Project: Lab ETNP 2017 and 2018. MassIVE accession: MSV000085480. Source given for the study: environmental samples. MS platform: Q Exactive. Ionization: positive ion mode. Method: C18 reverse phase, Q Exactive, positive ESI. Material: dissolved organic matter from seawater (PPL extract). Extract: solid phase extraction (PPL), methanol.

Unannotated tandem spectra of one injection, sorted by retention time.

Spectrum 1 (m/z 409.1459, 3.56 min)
{"data": {"105.0701": 25.5,"229.1225": 22.5,"285.1127": 23.6,"313.1075": 25.0,"345.1344": 26.5,"363.1444": 22.9,"373.1257": 24.5,"377.1281": 23.5,"391.1378": 35.0,"409.1486": 100.0}}

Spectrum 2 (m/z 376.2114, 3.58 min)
{"data": {"109.0649": 5.8,"206.1178": 10.5,"263.0917": 8.1,"281.1024": 8.6,"295.1182": 8.3,"309.0970": 6.8,"313.1276": 6.5,"341.1232": 12.4,"358.2018": 12.4,"376.2115": 100.0}}

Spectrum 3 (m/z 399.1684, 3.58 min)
{"data": {"95.0493": 66.3,"173.0964": 66.6,"215.1073": 72.7,"243.1024": 73.8,"257.1173": 73.8,"275.1284": 74.6,"285.1121": 67.0,"289.1078": 63.6,"303.1230": 100.0,"363.1443": 84.7}}

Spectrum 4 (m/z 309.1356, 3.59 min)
{"data": {"157.1011": 27.5,"161.0962": 26.3,"189.0907": 27.9,"203.1059": 34.4,"217.1216": 31.1,"231.1010": 35.4,"245.1166": 37.7,"263.1287": 31.9,"291.1250": 41.8,"309.1347": 100.0}}

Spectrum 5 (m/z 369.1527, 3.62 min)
{"data": {"203.1066": 40.3,"217.1223": 39.4,"231.1017": 38.5,"245.1172": 49.2,"273.1128": 47.4,"291.1235": 46.3,"305.1389": 49.6,"333.1343": 45.8,"351.1453": 53.2,"369.1538": 100.0}}

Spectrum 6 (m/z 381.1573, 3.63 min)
{"data": {"105.0699": 32.7,"257.1171": 37.7,"285.1124": 32.3,"303.1250": 34.9,"317.1391": 41.6,"345.1333": 36.0,"349.0945": 34.1,"349.1382": 45.3,"363.1466": 47.8,"381.1557": 100.0}}

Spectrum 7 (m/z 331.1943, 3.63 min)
{"data": {"81.0701": 14.9,"93.0700": 14.0,"95.0492": 9.3,"95.0856": 11.3,"107.0856": 11.4,"121.0649": 9.4,"123.1169": 7.9,"135.0806": 9.6,"173.1326": 13.2,"331.1956": 100.0}}

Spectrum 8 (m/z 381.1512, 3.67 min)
{"data": {"105.0701": 33.5,"119.0857": 29.1,"243.1013": 27.0,"257.1171": 29.9,"303.1241": 33.3,"317.1392": 43.8,"345.1337": 32.1,"349.1364": 30.4,"363.1460": 52.9,"381.1541": 100.0}}

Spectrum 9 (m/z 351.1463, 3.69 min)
{"data": {"157.1012": 25.3,"227.1069": 26.7,"245.1165": 25.5,"273.1135": 25.1,"287.1286": 34.5,"291.1250": 22.3,"305.1393": 30.4,"319.1260": 28.9,"333.1353": 42.0,"351.1441": 100.0}}

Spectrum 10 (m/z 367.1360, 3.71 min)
{"data": {"107.0856": 28.4,"154.0863": 33.4,"201.0910": 21.0,"215.1064": 23.5,"303.1237": 22.8,"303.1595": 20.7,"331.1543": 21.6,"349.1285": 25.7,"349.1663": 20.9,"367.1371": 100.0}}

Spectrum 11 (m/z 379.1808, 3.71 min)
{"data": {"227.1071": 36.9,"241.1223": 39.2,"287.1293": 37.2,"315.1242": 41.0,"315.1598": 39.5,"333.1342": 34.4,"343.1545": 37.5,"361.1287": 52.3,"361.1670": 54.5,"379.1784": 100.0}}

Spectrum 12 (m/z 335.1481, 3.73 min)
{"data": {"81.0701": 11.3,"93.0700": 11.6,"95.0855": 9.9,"107.0856": 12.4,"143.0162": 10.8,"173.1326": 17.9,"299.1669": 11.1,"303.1332": 11.9,"317.1401": 10.5,"335.1457": 100.0}}
